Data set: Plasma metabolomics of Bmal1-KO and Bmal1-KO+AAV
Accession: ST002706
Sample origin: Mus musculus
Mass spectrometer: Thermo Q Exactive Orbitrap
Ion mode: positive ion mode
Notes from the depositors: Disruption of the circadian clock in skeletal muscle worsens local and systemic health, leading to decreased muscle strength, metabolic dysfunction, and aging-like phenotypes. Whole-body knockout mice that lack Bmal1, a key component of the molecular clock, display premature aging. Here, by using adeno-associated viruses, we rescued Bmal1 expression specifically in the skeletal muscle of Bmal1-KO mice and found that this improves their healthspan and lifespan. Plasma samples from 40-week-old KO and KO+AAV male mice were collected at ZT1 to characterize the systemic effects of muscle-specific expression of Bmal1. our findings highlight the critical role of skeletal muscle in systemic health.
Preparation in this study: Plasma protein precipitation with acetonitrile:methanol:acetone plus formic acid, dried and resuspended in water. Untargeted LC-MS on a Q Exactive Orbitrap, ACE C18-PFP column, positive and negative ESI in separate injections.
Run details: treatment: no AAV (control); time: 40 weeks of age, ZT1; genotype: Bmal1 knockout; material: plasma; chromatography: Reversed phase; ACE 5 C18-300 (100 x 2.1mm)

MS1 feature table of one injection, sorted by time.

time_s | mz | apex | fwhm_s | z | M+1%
73 | 79.018 | 8.0e5 | 3 | - | -
73 | 90.526 | 6.4e5 | 3 | - | -
73 | 143.031 | 3.7e5 | 2 | - | -
73 | 102.971 | 1.2e5 | 11 | - | -
73 | 136.042 | 1.2e5 | 2 | - | -
73 | 133.080 | 1.1e5 | 9 | - | -
74 | 130.008 | 2.6e5 | 11 | - | -
74 | 143.958 | 1.8e5 | 4 | - | -
74 | 130.966 | 2.3e5 | 6 | - | -
74 | 175.031 | 1.7e5 | 3 | - | -
74 | 255.097 | 1.1e5 | 2 | - | -
74 | 217.118 | 3.7e5 | 3 | 1 | 11
74 | 158.002 | 2.4e5 | 12 | - | -
74 | 129.102 | 1.6e5 | 3 | - | -
74 | 160.096 | 2.6e5 | 2 | - | -
74 | 73.029 | 2.2e5 | 3 | - | -
74 | 129.055 | 1.3e5 | 2 | - | -
74 | 158.961 | 4.0e5 | 4 | - | -
74 | 120.023 | 2.4e5 | 11 | - | -
74 | 321.115 | 1.2e5 | 2 | - | -
74 | 118.121 | 1.1e5 | 4 | - | -
75 | 128.019 | 6.5e5 | 14 | 1 | 11
75 | 88.023 | 4.3e5 | 3 | - | -
75 | 99.531 | 3.4e5 | 3 | - | -
75 | 143.996 | 1.7e5 | 13 | - | -
75 | 79.022 | 1.6e5 | 2 | - | -
75 | 161.969 | 1.5e5 | 3 | - | -
75 | 148.977 | 1.4e5 | 3 | - | -
75 | 184.985 | 2.4e5 | 4 | - | -
75 | 101.003 | 1.3e5 | 2 | - | -
75 | 157.083 | 1.8e5 | 3 | - | -
75 | 260.123 | 1.8e5 | 3 | - | -
75 | 104.071 | 2.7e5 | 3 | - | -
75 | 132.102 | 2.5e5 | 3 | - | -
76 | 126.052 | 3.0e5 | 2 | - | -
76 | 293.180 | 1.9e5 | 1 | - | -
76 | 173.042 | 5.0e5 | 2 | - | -
76 | 151.060 | 1.7e5 | 2 | - | -
76 | 236.989 | 1.3e5 | 6 | - | -
76 | 135.003 | 9.5e5 | 13 | - | -
76 | 133.049 | 2.6e5 | 3 | - | -
76 | 228.097 | 2.1e5 | 2 | - | -
76 | 132.025 | 6.3e5 | 6 | - | -
76 | 187.107 | 4.5e5 | 2 | 1 | 10
76 | 110.012 | 4.3e5 | 6 | - | -
76 | 153.058 | 2.4e5 | 3 | - | -
76 | 100.040 | 2.4e5 | 3 | - | -
76 | 307.113 | 2.2e5 | 6 | - | -
76 | 206.032 | 2.0e5 | 6 | - | -
76 | 111.081 | 1.4e5 | 68 | - | -
76 | 129.055 | 1.4e5 | 10 | - | -
76 | 162.013 | 1.3e5 | 3 | - | -
76 | 162.076 | 1.2e5 | 3 | - | -
76 | 371.019 | 1.1e5 | 7 | - | -
77 | 190.963 | 7.9e5 | 7 | - | -
77 | 219.017 | 6.2e5 | 6 | 1 | 7
77 | 219.133 | 5.7e5 | 3 | 1 | 14
77 | 170.078 | 5.6e5 | 3 | - | -
77 | 249.045 | 3.7e5 | 6 | 1 | 17
77 | 265.022 | 2.8e5 | 7 | - | -
77 | 337.013 | 2.4e5 | 9 | 1 | 19
77 | 141.030 | 2.2e5 | 6 | - | -
77 | 295.059 | 2.1e5 | 5 | - | -
77 | 283.041 | 1.5e5 | 4 | - | -
77 | 142.086 | 1.1e5 | 4 | - | -
77 | 237.027 | 5.2e5 | 6 | - | -
77 | 201.006 | 4.9e5 | 6 | - | -
77 | 199.021 | 3.0e5 | 5 | - | -
77 | 234.989 | 2.4e5 | 6 | - | -
77 | 98.984 | 1.5e5 | 13 | - | -
77 | 324.013 | 1.2e5 | 5 | - | -
77 | 198.097 | 4.2e5 | 8 | - | -
77 | 177.992 | 1.1e5 | 6 | - | -
77 | 174.991 | 7.9e5 | 17 | 1 | 5
77 | 159.013 | 4.1e5 | 16 | - | -
77 | 205.987 | 4.0e5 | 5 | - | -
77 | 180.086 | 1.7e5 | 8 | - | -
77 | 115.964 | 1.2e5 | 6 | - | -
77 | 133.007 | 1.2e5 | 13 | - | -
77 | 229.011 | 1.0e5 | 6 | - | -
78 | 139.531 | 2.3e5 | 7 | - | -
78 | 251.992 | 1.7e5 | 5 | - | -
78 | 92.013 | 1.5e5 | 6 | - | -
78 | 99.512 | 1.3e5 | 4 | - | -
78 | 119.519 | 2.8e5 | 6 | - | -
78 | 225.034 | 1.2e5 | 6 | - | -
78 | 130.526 | 4.5e5 | 6 | - | -
78 | 187.985 | 2.5e5 | 6 | - | -
78 | 231.987 | 1.5e5 | 6 | - | -
78 | 153.013 | 1.1e5 | 11 | - | -
78 | 113.964 | 2.8e5 | 43 | - | -
78 | 165.007 | 2.4e5 | 11 | - | -
78 | 128.525 | 1.9e5 | 6 | - | -
78 | 177.024 | 4.7e5 | 14 | - | -
78 | 146.996 | 3.1e5 | 10 | - | -
78 | 223.038 | 1.4e5 | 6 | - | -
79 | 128.986 | 2.9e5 | 13 | - | -
79 | 221.050 | 4.4e5 | 6 | - | -
79 | 203.040 | 2.2e5 | 6 | 1 | 20
79 | 147.039 | 1.4e5 | 6 | - | -
79 | 315.018 | 2.6e5 | 5 | 1 | 20
79 | 110.975 | 1.7e5 | 13 | - | -
79 | 226.987 | 1.4e5 | 7 | - | -
79 | 90.055 | 6.0e5 | 4 | - | -
79 | 226.037 | 1.7e5 | 3 | - | -
79 | 171.016 | 1.1e5 | 4 | - | -
80 | 152.068 | 5.6e5 | 3 | - | -
80 | 111.029 | 3.8e5 | 6 | - | -
80 | 175.045 | 2.4e5 | 6 | - | -
80 | 157.990 | 1.1e5 | 7 | - | -
80 | 84.081 | 8.2e5 | 88 | - | -
80 | 185.984 | 3.8e5 | 13 | - | -
80 | 153.076 | 1.2e5 | 2 | - | -
80 | 169.010 | 2.5e5 | 9 | - | -
80 | 156.076 | 2.4e5 | 6 | - | -
80 | 305.146 | 2.3e5 | 3 | - | -
80 | 125.027 | 1.7e5 | 2 | - | -
80 | 147.008 | 1.6e5 | 2 | - | -
80 | 191.022 | 1.1e5 | 6 | - | -
80 | 171.076 | 3.7e5 | 3 | 1 | 10
80 | 275.007 | 2.3e5 | 8 | - | -
81 | 143.081 | 2.9e5 | 2 | - | -
81 | 302.120 | 5.4e5 | 3 | 1 | 14
81 | 318.094 | 1.4e5 | 3 | - | -
81 | 103.521 | 6.2e5 | 15 | - | -
81 | 193.001 | 3.2e5 | 15 | - | -
82 | 170.012 | 2.0e5 | 19 | - | -
82 | 190.992 | 1.8e5 | 8 | - | -
82 | 239.161 | 1.3e5 | 11 | - | -
82 | 212.102 | 4.6e5 | 2 | 1 | 10
82 | 140.082 | 2.9e5 | 2 | - | -
82 | 156.102 | 1.1e5 | 3 | - | -
82 | 130.012 | 1.2e5 | 2 | - | -
82 | 157.017 | 1.2e5 | 3 | - | -
82 | 101.024 | 2.0e5 | 9 | - | -
82 | 116.998 | 2.0e5 | 2 | - | -
83 | 95.016 | 7.5e5 | 3 | - | -
83 | 132.102 | 8.3e5 | 2 | 1 | 6
83 | 124.039 | 5.2e5 | 3 | 1 | 6
83 | 115.029 | 3.5e5 | 13 | - | -
83 | 188.128 | 3.0e5 | 4 | - | -
83 | 81.070 | 1.4e5 | 19 | - | -
83 | 227.079 | 1.1e5 | 3 | - | -
83 | 211.104 | 2.3e5 | 3 | - | -
84 | 177.039 | 1.8e5 | 3 | - | -
84 | 152.002 | 1.4e5 | 16 | - | -
84 | 126.091 | 1.3e5 | 3 | - | -
84 | 244.111 | 3.4e5 | 3 | 1 | 11
84 | 151.018 | 1.8e5 | 13 | - | -
84 | 152.068 | 2.3e5 | 3 | - | -
85 | 161.002 | 1.1e5 | 10 | - | -
85 | 179.013 | 2.4e5 | 15 | - | -
85 | 227.042 | 1.8e5 | 3 | - | -
85 | 161.044 | 1.1e5 | 54 | - | -
85 | 188.022 | 1.9e5 | 16 | - | -
85 | 207.966 | 1.0e5 | 9 | - | -
85 | 140.987 | 1.0e5 | 9 | - | -
85 | 172.060 | 5.0e5 | 3 | - | -
85 | 129.054 | 1.1e5 | 7 | - | -
86 | 174.112 | 1.4e5 | 6 | - | -
86 | 133.561 | 2.5e5 | 3 | - | -
86 | 124.036 | 2.2e5 | 2 | - | -
86 | 113.021 | 1.7e5 | 2 | - | -
87 | 127.050 | 3.4e5 | 3 | - | -
87 | 122.071 | 9.0e5 | 4 | 1 | 6
87 | 219.133 | 3.4e5 | 3 | - | -
87 | 144.048 | 2.6e5 | 4 | - | -
87 | 148.060 | 1.3e5 | 3 | - | -
87 | 188.102 | 1.8e5 | 4 | - | -
88 | 88.024 | 4.9e5 | 7 | - | -
89 | 231.097 | 4.2e5 | 3 | 1 | 12
89 | 195.037 | 2.4e5 | 2 | - | -
89 | 79.018 | 9.0e5 | 7 | - | -
89 | 90.526 | 6.3e5 | 8 | - | -
89 | 173.055 | 1.9e5 | 3 | - | -
89 | 84.960 | 1.6e5 | 8 | - | -
89 | 167.106 | 1.4e5 | 93 | - | -
89 | 82.538 | 1.0e5 | 8 | - | -
89 | 143.106 | 3.0e5 | 320 | - | -
89 | 145.122 | 2.1e5 | 109 | - | -
89 | 125.096 | 2.0e5 | 99 | - | -
89 | 163.111 | 2.9e5 | 284 | - | -
89 | 322.105 | 1.2e5 | 2 | - | -
90 | 70.013 | 2.2e5 | 3 | - | -
90 | 188.013 | 1.8e5 | 4 | - | -
90 | 94.515 | 1.1e5 | 4 | - | -
90 | 188.035 | 1.1e5 | 3 | - | -
90 | 174.035 | 3.5e5 | 3 | - | -
90 | 74.024 | 3.3e5 | 3 | - | -
90 | 252.076 | 1.2e5 | 2 | - | -
90 | 90.037 | 1.2e5 | 3 | - | -
90 | 194.022 | 3.9e5 | 3 | - | -
90 | 270.077 | 2.9e5 | 3 | - | -
90 | 87.027 | 2.0e5 | 3 | - | -
90 | 141.071 | 1.1e5 | 13 | - | -
90 | 135.044 | 5.0e5 | 3 | 1 | 19
90 | 155.106 | 2.5e5 | 294 | - | -
90 | 105.037 | 1.3e5 | 3 | - | -
90 | 285.047 | 5.1e5 | 3 | 1 | 8
90 | 302.120 | 2.0e5 | 4 | - | -
